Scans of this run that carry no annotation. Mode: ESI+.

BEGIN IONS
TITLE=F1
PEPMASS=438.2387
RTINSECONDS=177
111.0474 999
151.0370 707
160.9952 942
181.0614 651
191.1788 539
194.9435 482
230.9241 460
235.9659 561
243.1065 561
248.9465 786
255.1002 572
275.0232 583
291.0984 583
335.1102 527
347.0302 505
347.0709 740
359.2602 583
375.0053 561
375.9837 696
433.9848 640
436.4731 482
438.2381 920
END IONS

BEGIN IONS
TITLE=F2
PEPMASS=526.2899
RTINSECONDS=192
87.0501 196
120.0807 154
129.9065 148
182.0924 225
208.9642 173
213.9099 177
229.0517 231
239.0813 161
266.9305 151
273.1074 209
308.3380 161
311.1017 170
314.8965 154
319.2503 196
335.1024 190
337.1022 193
365.2337 193
419.8309 154
425.9751 164
444.2648 161
488.1136 151
526.2941 999
END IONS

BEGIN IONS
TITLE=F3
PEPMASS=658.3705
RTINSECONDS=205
82.9415 308
132.9946 475
192.9693 407
202.1189 308
221.0627 425
227.0644 351
241.1050 376
273.8701 419
311.1298 339
328.1268 413
340.9611 321
369.9865 333
419.2691 333
442.8205 339
471.7701 364
494.6883 327
495.9315 376
534.2922 481
565.9755 327
572.0784 339
612.8422 376
658.3663 999
END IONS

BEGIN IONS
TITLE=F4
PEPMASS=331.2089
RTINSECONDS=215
97.9883 116
105.0339 594
105.0678 120
106.0379 135
110.9825 135
137.0602 137
142.9425 108
149.0597 999
150.0591 211
169.9727 106
189.0300 120
192.0511 122
194.1007 110
194.9852 116
198.0617 101
200.0726 106
203.0359 99
212.1433 110
215.1068 112
221.9832 108
329.1869 154
331.2118 526
END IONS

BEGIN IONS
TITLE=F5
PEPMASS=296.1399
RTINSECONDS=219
92.0483 96
93.0556 146
105.0676 92
109.0433 127
112.9892 87
129.0717 82
143.0635 97
148.8972 82
150.0881 111
168.0765 126
168.9167 82
178.9488 121
178.9967 82
195.0933 999
195.1208 89
196.0936 87
197.1029 102
225.9902 102
238.1112 114
239.0969 96
264.1058 327
265.1206 84
END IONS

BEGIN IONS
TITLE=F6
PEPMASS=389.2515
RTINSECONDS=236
123.0465 117
133.0985 92
136.0848 69
140.0673 97
173.0162 86
175.0722 69
185.0232 73
204.0090 83
210.0699 109
217.0855 70
218.9876 100
229.8624 73
230.1066 86
231.0608 73
238.0750 88
241.0965 105
251.1032 86
270.9804 102
271.0492 94
342.0459 73
355.1357 81
389.2502 999
END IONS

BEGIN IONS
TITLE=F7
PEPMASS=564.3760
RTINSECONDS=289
199.1202 140
235.9685 164
244.0306 153
250.1833 159
314.0538 161
319.0512 153
334.8985 140
337.1119 219
355.1996 140
369.2487 151
377.8741 156
383.1749 153
390.8397 182
419.1304 140
431.1601 166
433.2471 140
449.1255 169
458.0586 151
463.1397 151
475.2563 140
529.2952 153
564.3798 999
END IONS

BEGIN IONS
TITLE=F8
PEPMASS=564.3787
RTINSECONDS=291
87.0463 453
118.9528 337
219.0163 319
219.0516 354
219.1016 319
233.0856 331
290.1626 319
301.1754 372
305.0377 343
308.8967 319
321.0678 372
331.0681 354
342.7914 348
351.1560 377
367.1890 372
377.3682 354
379.1505 470
389.0341 424
394.0335 331
403.0138 319
461.1527 331
564.3810 999
END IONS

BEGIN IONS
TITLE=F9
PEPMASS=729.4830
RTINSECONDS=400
87.0463 216
116.0824 163
127.1458 158
144.0721 161
163.1130 169
168.1116 169
177.1120 345
210.1197 195
241.0617 185
256.1486 208
261.2209 169
298.1610 200
329.2043 166
369.8641 182
372.1692 216
410.2493 174
438.3141 163
500.0970 171
655.1818 182
673.7720 177
688.1044 166
727.4631 999
END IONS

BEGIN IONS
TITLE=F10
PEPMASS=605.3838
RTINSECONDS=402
111.0432 112
117.0677 99
125.0921 101
146.0968 151
146.1521 106
182.2079 101
197.0724 112
219.1224 173
229.1933 111
240.0107 116
247.1961 102
299.1300 104
301.1432 215
302.1454 132
304.1152 99
325.2190 134
327.2302 999
328.2350 491
372.1810 102
377.0172 99
489.0807 161
587.6839 112
END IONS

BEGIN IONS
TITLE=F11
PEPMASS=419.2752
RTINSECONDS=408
109.9940 118
127.0338 143
134.9828 123
135.1191 141
148.0954 103
149.0234 105
157.0643 136
160.0933 125
203.1065 107
218.9869 105
240.0906 132
289.6889 139
293.1342 123
301.1411 123
315.8992 150
333.1839 143
337.1106 125
347.1372 125
380.1693 141
383.1402 114
407.3114 132
419.2763 999
END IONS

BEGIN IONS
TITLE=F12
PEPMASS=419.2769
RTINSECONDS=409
95.0935 143
112.0529 145
127.0360 106
159.0862 117
171.0575 110
173.1333 106
174.1418 134
199.0950 119
199.1511 125
201.9550 128
203.0565 150
229.0847 128
233.0765 117
235.0564 103
237.1334 108
292.1197 103
326.0200 134
336.0528 99
336.1985 106
348.1859 103
354.9808 136
419.2734 999
END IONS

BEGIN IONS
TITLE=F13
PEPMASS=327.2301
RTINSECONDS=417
107.0864 183
149.8374 101
156.0967 84
160.0857 123
171.0914 121
223.1069 119
227.0914 74
263.1733 64
286.9919 121
325.2633 84
327.2295 999
END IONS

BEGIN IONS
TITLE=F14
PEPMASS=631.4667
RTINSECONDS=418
112.1224 107
115.0759 116
165.0968 128
175.8432 118
187.1732 107
194.1087 109
203.1830 118
233.0827 109
233.9213 114
247.2054 105
250.1049 107
314.9919 124
323.1909 114
325.2226 135
327.2300 999
328.2304 337
329.2105 114
329.2390 114
410.9423 126
418.2482 109
422.6831 137
552.3535 137
END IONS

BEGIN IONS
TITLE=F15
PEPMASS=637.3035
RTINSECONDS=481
104.9716 168
119.0848 157
155.0846 136
168.0416 145
173.1224 168
176.1592 182
181.0286 143
189.1748 145
295.1174 302
323.1685 143
337.0227 427
337.1054 152
393.0843 604
452.9961 141
469.1124 226
493.3615 152
525.1771 547
526.1870 284
581.2383 999
582.2380 210
583.2441 196
637.2971 431
END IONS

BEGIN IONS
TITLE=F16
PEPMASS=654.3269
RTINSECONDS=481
117.1008 107
133.0837 120
171.1143 149
195.1454 118
233.1792 129
283.1113 114
312.7440 118
337.1046 192
339.1090 134
339.2445 107
393.0904 219
411.0983 170
469.1345 158
470.1081 107
483.9228 140
484.3427 118
525.1790 261
581.2404 999
582.2407 296
583.2548 232
637.3060 490
638.3101 201
END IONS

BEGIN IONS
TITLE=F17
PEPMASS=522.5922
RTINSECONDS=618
114.8959 123
124.0859 171
145.9346 140
158.9221 121
169.0860 138
183.0230 154
184.0086 121
185.1510 169
186.1884 119
198.8580 121
209.0345 128
211.0945 180
231.0561 147
237.1133 154
247.0534 123
267.2631 142
295.8873 123
363.2770 140
378.1883 145
462.2427 133
519.2960 142
522.5891 999
END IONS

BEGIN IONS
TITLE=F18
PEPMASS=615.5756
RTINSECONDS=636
80.9526 120
87.9756 155
133.0856 144
140.9001 133
147.0127 146
179.0594 126
197.0794 135
221.9282 148
226.9449 148
229.9507 116
233.0299 133
241.0202 135
242.9374 148
253.9280 216
292.9238 116
302.8007 159
315.1804 133
325.1393 113
337.1449 133
394.2482 129
612.3957 133
615.5736 999
END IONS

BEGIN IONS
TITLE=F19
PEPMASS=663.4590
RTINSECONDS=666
115.0766 95
183.0686 88
216.9228 88
260.9482 87
283.8452 94
312.9331 87
363.1840 139
382.0305 87
383.1424 139
407.6870 90
434.9150 94
439.2090 250
495.2688 999
496.2737 243
497.2772 98
551.3277 757
552.3365 269
553.3322 98
607.3943 559
608.4016 294
609.4042 113
663.4515 189
END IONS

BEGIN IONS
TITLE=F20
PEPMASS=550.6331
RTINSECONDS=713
80.9500 202
82.9457 85
90.9797 78
104.0155 116
161.9813 81
181.0865 88
193.9965 91
216.9282 155
230.9798 85
231.0554 81
242.8569 128
254.9746 84
264.1564 93
267.0884 81
281.1707 81
288.9774 88
345.1276 87
357.2343 107
397.1639 93
445.2532 84
522.8158 93
550.6336 999
END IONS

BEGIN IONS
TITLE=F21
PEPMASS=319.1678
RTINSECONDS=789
107.0616 93
108.0409 113
129.0424 99
135.0520 104
162.0864 120
172.0938 129
199.0978 201
205.0915 109
212.1171 118
213.1115 97
236.1070 115
237.1134 298
238.1108 341
242.1926 100
256.2217 93
261.1109 192
272.1194 113
278.1406 115
279.1490 100
302.1352 100
303.1362 115
319.1660 999
END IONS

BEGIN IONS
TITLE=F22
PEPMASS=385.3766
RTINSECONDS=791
83.0860 99
93.0744 96
95.0563 90
137.1362 79
145.0767 88
161.0649 84
178.9800 95
184.8866 80
191.1145 58
230.1320 101
231.0890 79
241.1225 110
244.0110 84
255.1495 114
270.0400 52
307.1649 49
324.3249 999
325.3238 193
328.1326 52
343.1263 77
359.1752 87
368.3082 106
END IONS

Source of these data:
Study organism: Porites
Mass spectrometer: maXis
Study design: Metabolomics of coral and algal interface samples, with Porites coral listed as the organism. Blanks and pooled QC runs are included.
Method: maXis QTOF
Title: Coral Interface Metabolomics
Keywords: Coral
